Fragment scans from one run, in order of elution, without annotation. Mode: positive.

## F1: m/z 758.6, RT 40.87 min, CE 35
mz 599.5 abund 100, mz 600.5 abund 40, mz 601.5 abund 8, mz 711.1 abund 4, mz 712.2 abund 3, mz 713.0 abund 3

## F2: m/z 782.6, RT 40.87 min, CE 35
mz 722.5 abund 100, mz 723.5 abund 30, mz 502.5 abund 18, mz 598.7 abund 15, mz 599.7 abund 13, mz 520.0 abund 8, mz 576.5 abund 6, mz 520.6 abund 5, mz 597.9 abund 4, mz 695.4 abund 3, mz 639.6 abund 3, mz 526.3 abund 3, mz 585.7 abund 2, mz 553.3 abund 2

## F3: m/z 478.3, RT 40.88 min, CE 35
mz 337.3 abund 100, mz 460.2 abund 5

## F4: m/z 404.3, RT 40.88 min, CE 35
mz 341.2 abund 100, mz 359.1 abund 22, mz 323.4 abund 3

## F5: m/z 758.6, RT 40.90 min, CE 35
mz 599.6 abund 100, mz 600.5 abund 32, mz 601.5 abund 9, mz 711.5 abund 5

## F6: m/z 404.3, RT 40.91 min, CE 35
mz 341.3 abund 100, mz 359.1 abund 24, mz 323.3 abund 3

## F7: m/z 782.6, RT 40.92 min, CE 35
mz 723.6 abund 100, mz 502.4 abund 64, mz 724.5 abund 63, mz 503.5 abund 57, mz 765.6 abund 53, mz 521.4 abund 49, mz 586.9 abund 43, mz 520.4 abund 41, mz 715.0 abund 40, mz 600.3 abund 30, mz 419.7 abund 22, mz 407.4 abund 22, mz 690.1 abund 16, mz 600.9 abund 16, mz 255.3 abund 16, mz 467.5 abund 15, mz 501.3 abund 14, mz 671.4 abund 12, mz 727.4 abund 12, mz 461.5 abund 12, mz 527.7 abund 10, mz 611.5 abund 10, mz 346.4 abund 10, mz 621.5 abund 9, mz 431.6 abund 9, mz 737.4 abund 9, mz 552.9 abund 8, mz 303.3 abund 8

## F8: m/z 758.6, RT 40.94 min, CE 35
mz 599.5 abund 100, mz 600.5 abund 39, mz 601.5 abund 8, mz 711.1 abund 4, mz 712.2 abund 3, mz 602.5 abund 2, mz 478.4 abund 2

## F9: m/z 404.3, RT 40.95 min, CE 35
mz 341.3 abund 100, mz 359.1 abund 22

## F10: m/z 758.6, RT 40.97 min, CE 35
mz 599.5 abund 100, mz 600.5 abund 40, mz 601.5 abund 11, mz 711.1 abund 4, mz 712.2 abund 3

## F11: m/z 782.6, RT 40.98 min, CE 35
mz 722.5 abund 100, mz 723.5 abund 44, mz 721.9 abund 35, mz 502.4 abund 24, mz 520.5 abund 20, mz 598.7 abund 18, mz 599.7 abund 6, mz 356.5 abund 5, mz 589.1 abund 4, mz 536.1 abund 4, mz 565.6 abund 4, mz 584.7 abund 4, mz 763.4 abund 4, mz 714.2 abund 4, mz 610.8 abund 4, mz 572.9 abund 3, mz 638.7 abund 3, mz 736.5 abund 3, mz 608.1 abund 2, mz 443.5 abund 2, mz 700.8 abund 2, mz 479.1 abund 2

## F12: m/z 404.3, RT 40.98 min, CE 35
mz 341.3 abund 100, mz 359.2 abund 20, mz 323.3 abund 2, mz 358.4 abund 2

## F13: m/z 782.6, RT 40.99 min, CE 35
mz 723.2 abund 100, mz 502.3 abund 64, mz 724.6 abund 48, mz 521.4 abund 46, mz 503.4 abund 26, mz 765.9 abund 24, mz 586.7 abund 16, mz 698.2 abund 12, mz 600.7 abund 12, mz 599.7 abund 11, mz 520.4 abund 10, mz 576.7 abund 10, mz 621.5 abund 10, mz 737.3 abund 9, mz 593.3 abund 8, mz 598.7 abund 8, mz 720.1 abund 8, mz 473.6 abund 8, mz 611.5 abund 7, mz 663.9 abund 7, mz 491.6 abund 6, mz 511.2 abund 6, mz 607.6 abund 6, mz 721.7 abund 6, mz 627.1 abund 6, mz 717.4 abund 6, mz 457.5 abund 6, mz 739.4 abund 5

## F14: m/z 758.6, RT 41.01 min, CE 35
mz 599.5 abund 100, mz 600.5 abund 45, mz 601.7 abund 8, mz 711.3 abund 7, mz 615.6 abund 2

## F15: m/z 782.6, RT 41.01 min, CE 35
mz 722.3 abund 100, mz 723.4 abund 43, mz 502.6 abund 19, mz 520.3 abund 19, mz 598.8 abund 9, mz 598.2 abund 7, mz 737.1 abund 6, mz 576.9 abund 5, mz 585.8 abund 3, mz 565.6 abund 3, mz 666.7 abund 2, mz 599.8 abund 2

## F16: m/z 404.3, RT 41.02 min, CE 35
mz 341.2 abund 100, mz 359.1 abund 21, mz 323.2 abund 2

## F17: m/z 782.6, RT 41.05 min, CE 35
mz 722.4 abund 100, mz 723.2 abund 37, mz 598.6 abund 26, mz 721.6 abund 24, mz 502.5 abund 23, mz 599.6 abund 12, mz 764.4 abund 9, mz 520.3 abund 8, mz 696.5 abund 4, mz 717.4 abund 4, mz 474.2 abund 4, mz 684.9 abund 4, mz 607.3 abund 3, mz 488.1 abund 3, mz 639.5 abund 2, mz 641.9 abund 2, mz 537.5 abund 2, mz 624.6 abund 2, mz 767.6 abund 2, mz 597.9 abund 2

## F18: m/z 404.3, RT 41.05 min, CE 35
mz 341.3 abund 100, mz 359.2 abund 18, mz 358.6 abund 3, mz 323.3 abund 2

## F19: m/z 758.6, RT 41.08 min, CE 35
mz 599.5 abund 100, mz 600.5 abund 46, mz 601.5 abund 9, mz 496.4 abund 3, mz 712.3 abund 3, mz 711.6 abund 2, mz 711.0 abund 2

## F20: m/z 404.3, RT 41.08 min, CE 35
mz 341.3 abund 100, mz 359.1 abund 18, mz 358.5 abund 2, mz 323.3 abund 2

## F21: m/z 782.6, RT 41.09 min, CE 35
mz 724.5 abund 100, mz 502.5 abund 90, mz 723.4 abund 86, mz 520.3 abund 68, mz 600.6 abund 64, mz 503.5 abund 56, mz 685.6 abund 52, mz 521.5 abund 45, mz 586.8 abund 31, mz 598.8 abund 23, mz 511.5 abund 17, mz 683.4 abund 17, mz 722.2 abund 15, mz 538.9 abund 14, mz 649.5 abund 13, mz 541.0 abund 13, mz 671.5 abund 12, mz 771.5 abund 12, mz 295.2 abund 12, mz 715.4 abund 12, mz 498.3 abund 12, mz 766.5 abund 12, mz 470.3 abund 11, mz 507.4 abund 11, mz 353.3 abund 9, mz 747.7 abund 8, mz 697.9 abund 8, mz 626.8 abund 7

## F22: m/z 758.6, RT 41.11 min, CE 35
mz 599.5 abund 100, mz 600.5 abund 35, mz 601.5 abund 8, mz 711.2 abund 5, mz 712.4 abund 5, mz 713.3 abund 3

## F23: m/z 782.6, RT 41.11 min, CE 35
mz 722.5 abund 100, mz 723.5 abund 29, mz 502.4 abund 17, mz 721.7 abund 17, mz 598.7 abund 8, mz 520.3 abund 8, mz 598.1 abund 7, mz 599.5 abund 6, mz 737.0 abund 4, mz 736.2 abund 4, mz 576.6 abund 4, mz 563.8 abund 2

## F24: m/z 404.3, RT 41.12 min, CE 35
mz 341.3 abund 100, mz 359.4 abund 14, mz 358.7 abund 6

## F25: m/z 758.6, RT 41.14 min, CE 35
mz 599.5 abund 100, mz 600.6 abund 40, mz 601.6 abund 10, mz 712.3 abund 4, mz 711.4 abund 3

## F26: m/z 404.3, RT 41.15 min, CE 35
mz 341.2 abund 100, mz 359.2 abund 18, mz 358.5 abund 3, mz 323.3 abund 2

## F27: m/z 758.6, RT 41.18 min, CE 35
mz 599.5 abund 100, mz 600.5 abund 41, mz 601.6 abund 10, mz 711.3 abund 6, mz 712.3 abund 4, mz 713.4 abund 2

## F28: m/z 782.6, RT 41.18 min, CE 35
mz 722.4 abund 100, mz 723.6 abund 29, mz 520.3 abund 16, mz 502.5 abund 15, mz 598.4 abund 10, mz 599.1 abund 5, mz 579.0 abund 4, mz 599.8 abund 4, mz 736.3 abund 3, mz 597.6 abund 2, mz 639.7 abund 2, mz 719.4 abund 2, mz 662.2 abund 2

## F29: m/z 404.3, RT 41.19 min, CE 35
mz 341.2 abund 100, mz 359.1 abund 21, mz 323.3 abund 3

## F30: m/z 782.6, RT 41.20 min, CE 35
mz 723.3 abund 100, mz 724.7 abund 84, mz 503.5 abund 72, mz 521.4 abund 50, mz 502.5 abund 50, mz 765.2 abund 44, mz 600.7 abund 32, mz 347.0 abund 26, mz 233.2 abund 26, mz 317.3 abund 26, mz 520.4 abund 21, mz 629.8 abund 21, mz 565.4 abund 20, mz 448.4 abund 18, mz 585.7 abund 18, mz 353.3 abund 16, mz 695.5 abund 15, mz 305.1 abund 13, mz 593.4 abund 12, mz 519.4 abund 12, mz 325.6 abund 12, mz 578.7 abund 12, mz 720.7 abund 11, mz 469.4 abund 10, mz 451.6 abund 10, mz 623.0 abund 9, mz 394.0 abund 9, mz 395.4 abund 8

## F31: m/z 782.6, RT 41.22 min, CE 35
mz 722.5 abund 100, mz 723.5 abund 39, mz 502.3 abund 30, mz 598.6 abund 14, mz 520.5 abund 11, mz 599.6 abund 10, mz 721.4 abund 10, mz 597.4 abund 4, mz 381.4 abund 3, mz 661.1 abund 3, mz 503.0 abund 2, mz 718.2 abund 2, mz 746.3 abund 2

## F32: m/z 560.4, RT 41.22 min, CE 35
mz 353.3 abund 100, mz 261.2 abund 49, mz 335.3 abund 37, mz 243.2 abund 29, mz 497.2 abund 18, mz 317.4 abund 4, mz 173.2 abund 3, mz 187.2 abund 2, mz 263.3 abund 2, mz 279.3 abund 2, mz 479.2 abund 2

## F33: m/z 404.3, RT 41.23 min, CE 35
mz 341.2 abund 100, mz 359.3 abund 17, mz 358.6 abund 5

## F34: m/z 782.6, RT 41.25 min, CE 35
mz 722.4 abund 100, mz 723.4 abund 27, mz 721.7 abund 24, mz 502.4 abund 16, mz 598.5 abund 12, mz 520.4 abund 10, mz 599.5 abund 6, mz 763.9 abund 4, mz 764.8 abund 3, mz 701.1 abund 3, mz 578.9 abund 3, mz 565.5 abund 2, mz 737.1 abund 2, mz 585.8 abund 2, mz 594.9 abund 2

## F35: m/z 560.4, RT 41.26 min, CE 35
mz 353.3 abund 100, mz 261.3 abund 40, mz 335.3 abund 38, mz 243.3 abund 24, mz 497.5 abund 15, mz 187.3 abund 3, mz 317.4 abund 2, mz 263.4 abund 2, mz 279.3 abund 2, mz 173.2 abund 2

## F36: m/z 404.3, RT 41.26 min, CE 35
mz 341.2 abund 100, mz 359.1 abund 23

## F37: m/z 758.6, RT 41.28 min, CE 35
mz 599.5 abund 100, mz 600.5 abund 45, mz 601.5 abund 10, mz 711.2 abund 5, mz 712.3 abund 4, mz 713.3 abund 3, mz 615.6 abund 2

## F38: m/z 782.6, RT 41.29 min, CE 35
mz 722.5 abund 100, mz 723.5 abund 86, mz 502.5 abund 28, mz 520.5 abund 14, mz 700.4 abund 12, mz 721.3 abund 11, mz 764.2 abund 10, mz 598.6 abund 9, mz 708.8 abund 9, mz 565.7 abund 8, mz 491.3 abund 7, mz 667.5 abund 7, mz 468.5 abund 7, mz 652.6 abund 6, mz 597.8 abund 5, mz 445.2 abund 5, mz 576.5 abund 5, mz 528.4 abund 5, mz 599.4 abund 4, mz 649.5 abund 4, mz 369.3 abund 4, mz 585.4 abund 3, mz 764.9 abund 3, mz 518.6 abund 3, mz 341.2 abund 3, mz 467.7 abund 3, mz 267.0 abund 2, mz 346.2 abund 2

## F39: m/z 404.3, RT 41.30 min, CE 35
mz 341.3 abund 100, mz 359.2 abund 17, mz 358.6 abund 2

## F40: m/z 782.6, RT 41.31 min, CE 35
mz 722.5 abund 100, mz 723.5 abund 33, mz 502.5 abund 21, mz 520.7 abund 9, mz 598.6 abund 8, mz 721.5 abund 8, mz 599.7 abund 6, mz 719.6 abund 4, mz 736.0 abund 3, mz 764.3 abund 3, mz 736.9 abund 3, mz 563.6 abund 3, mz 584.8 abund 3, mz 737.7 abund 3, mz 455.4 abund 3, mz 520.0 abund 3, mz 652.3 abund 2, mz 380.7 abund 2, mz 738.3 abund 2, mz 575.6 abund 2

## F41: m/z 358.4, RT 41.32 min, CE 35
mz 340.5 abund 100, mz 295.2 abund 10, mz 314.4 abund 6, mz 106.1 abund 3, mz 313.2 abund 3

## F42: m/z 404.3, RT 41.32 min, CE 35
mz 341.3 abund 100, mz 359.1 abund 22

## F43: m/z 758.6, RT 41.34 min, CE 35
mz 599.5 abund 100, mz 600.5 abund 39, mz 711.2 abund 6, mz 601.5 abund 6, mz 712.2 abund 3, mz 713.4 abund 3

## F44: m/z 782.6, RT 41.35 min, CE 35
mz 722.5 abund 100, mz 723.5 abund 40, mz 721.9 abund 39, mz 502.3 abund 26, mz 598.6 abund 18, mz 520.3 abund 18, mz 599.5 abund 15, mz 565.6 abund 9, mz 697.2 abund 5, mz 708.7 abund 5, mz 579.2 abund 4, mz 434.6 abund 4, mz 524.5 abund 3, mz 584.8 abund 3, mz 606.8 abund 3, mz 503.6 abund 3, mz 639.5 abund 2

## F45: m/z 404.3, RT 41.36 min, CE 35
mz 341.3 abund 100, mz 359.1 abund 21

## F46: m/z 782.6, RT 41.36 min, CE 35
mz 724.5 abund 100, mz 503.6 abund 73, mz 502.6 abund 31, mz 520.3 abund 28, mz 600.4 abund 22, mz 733.3 abund 21, mz 685.7 abund 19, mz 639.5 abund 15, mz 642.6 abund 15, mz 409.3 abund 13, mz 695.4 abund 13, mz 521.2 abund 12, mz 640.7 abund 12, mz 723.7 abund 11, mz 341.4 abund 11, mz 722.6 abund 10, mz 575.5 abund 10, mz 319.5 abund 9, mz 533.4 abund 9, mz 611.5 abund 9, mz 586.1 abund 9, mz 637.6 abund 8, mz 501.4 abund 8, mz 765.6 abund 8, mz 725.5 abund 8, mz 747.5 abund 8, mz 654.4 abund 8, mz 719.3 abund 7

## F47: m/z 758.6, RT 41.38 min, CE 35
mz 599.5 abund 100, mz 600.5 abund 39, mz 601.5 abund 10, mz 711.2 abund 5, mz 713.3 abund 3, mz 712.4 abund 3

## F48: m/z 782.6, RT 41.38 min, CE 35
mz 722.4 abund 100, mz 723.5 abund 25, mz 598.6 abund 21, mz 502.5 abund 13, mz 520.4 abund 11, mz 599.5 abund 10, mz 721.3 abund 5, mz 576.3 abund 4, mz 739.6 abund 4, mz 639.4 abund 3, mz 763.4 abund 3, mz 736.1 abund 3

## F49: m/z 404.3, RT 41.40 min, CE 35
mz 341.2 abund 100, mz 359.2 abund 19, mz 358.5 abund 3

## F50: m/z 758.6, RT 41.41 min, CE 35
mz 599.5 abund 100, mz 600.5 abund 40, mz 601.5 abund 6, mz 711.2 abund 6, mz 712.3 abund 2, mz 713.2 abund 2

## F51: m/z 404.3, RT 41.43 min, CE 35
mz 341.3 abund 100, mz 359.2 abund 16, mz 358.6 abund 2

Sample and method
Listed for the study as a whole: Medicago truncatula, blank sample
MS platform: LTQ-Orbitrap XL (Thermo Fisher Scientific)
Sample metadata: treatment: Unlabeled; cultivar: Jemalong A17; tissue: shoot; organism: Medicago truncatula
Study: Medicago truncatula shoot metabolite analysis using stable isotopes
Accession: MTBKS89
